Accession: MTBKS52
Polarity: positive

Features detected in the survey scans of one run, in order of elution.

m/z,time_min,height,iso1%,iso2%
181.051,4.19,4.4e1,-,-
112.019,4.20,1.2e1,-,-
112.961,4.20,1.1e1,-,-
757.224,4.22,2.9e1,-,-
114.969,4.22,1.6e1,-,-
111.985,4.23,2.3e1,-,-
481.274,4.23,2.2e1,-,-
115.972,4.23,1.5e1,-,-
610.271,4.24,2.5e1,-,-
156.969,4.24,1.4e1,-,-
186.958,4.25,3.7e1,-,-
145.930,4.25,1.1e1,-,-
154.986,4.25,1.1e1,-,-
117.935,4.25,1.0e1,-,-
463.132,4.26,1.3e1,-,-
110.014,4.26,1.1e1,-,-
596.552,4.28,4.0e1,-,-
694.081,4.28,2.2e1,-,-
646.083,4.28,1.9e1,-,-
317.061,4.28,1.1e1,-,-
529.044,4.29,4.0e1,-,-
1247.267,4.29,2.7e1,-,-
621.623,4.29,1.5e1,-,-
627.173,4.29,1.1e1,-,-
325.040,4.30,3.5e1,20,-
536.226,4.30,2.1e1,-,-
552.315,4.30,2.0e1,-,-
611.170,4.30,1.8e1,-,-
1060.500,4.30,1.5e1,-,-
528.040,4.30,1.1e1,-,-
326.044,4.31,1.1e1,36,-
169.980,4.31,1.0e1,-,-
577.154,4.32,1.9e1,-,-
158.005,4.34,9.1e0,-,-
741.216,4.36,3.8e1,-,-
608.960,4.36,1.7e1,-,-
115.965,4.37,1.6e1,-,-
171.992,4.38,1.3e1,-,-
756.199,4.39,3.6e1,-,-
426.032,4.39,1.9e1,-,-
611.164,4.39,1.6e1,-,-
520.326,4.40,2.1e1,-,-
665.094,4.40,1.6e1,-,-
809.187,4.41,4.2e1,-,-
1435.326,4.41,3.4e1,-,-
720.113,4.41,1.7e1,-,-
484.238,4.41,1.6e1,-,-
559.058,4.41,3.2e1,-,-
791.244,4.41,2.9e1,-,-
340.049,4.41,2.4e1,42,-
332.062,4.41,1.1e1,-,-
819.200,4.42,4.6e1,-,-
785.195,4.42,2.4e1,-,-
1926.437,4.42,2.3e1,-,-
801.185,4.42,2.2e1,-,-
1250.346,4.42,2.2e1,-,-
373.243,4.42,2.0e1,-,-
724.105,4.42,1.7e1,-,-
676.097,4.42,1.4e1,-,-
820.221,4.43,2.2e1,-,-
678.586,4.43,2.2e1,-,-
663.141,4.43,2.0e1,-,-
677.101,4.43,1.8e1,-,-
112.958,4.45,1.4e1,-,-
536.236,4.46,1.0e1,-,-
736.749,4.49,2.9e1,-,-
114.969,4.49,1.1e1,-,-
483.245,4.50,3.3e1,-,-
139.025,4.50,1.1e1,-,-
772.225,4.51,1.5e1,-,-
169.982,4.52,1.5e1,-,-
110.018,4.52,1.3e1,-,-
186.958,4.52,3.6e1,-,-
112.015,4.52,1.8e1,-,-
358.313,4.52,1.0e1,-,-
579.170,4.53,4.6e1,-,-
111.986,4.53,2.2e1,-,-
569.326,4.55,2.2e1,-,-
111.982,4.56,2.4e1,-,-
609.179,4.58,3.1e1,-,-
788.225,4.59,2.7e1,-,-
100.509,4.59,1.2e1,-,-
115.966,4.60,1.4e1,-,-
581.154,4.62,3.7e1,-,-
481.232,4.63,1.6e1,-,-
112.959,4.63,1.2e1,-,-
565.149,4.63,1.0e1,-,-
233.081,4.63,1.8e1,-,-
143.959,4.63,1.1e1,-,-
593.152,4.65,4.1e1,-,-
169.979,4.65,1.8e1,-,-
611.159,4.65,1.1e1,-,-
538.233,4.66,4.0e1,-,-
539.243,4.66,1.5e1,-,-
609.190,4.67,3.5e1,-,-
303.048,4.68,3.4e1,-,-
788.222,4.68,2.3e1,-,-
289.988,4.68,2.2e1,-,-
540.233,4.68,1.1e1,-,-
577.159,4.69,1.9e1,-,-
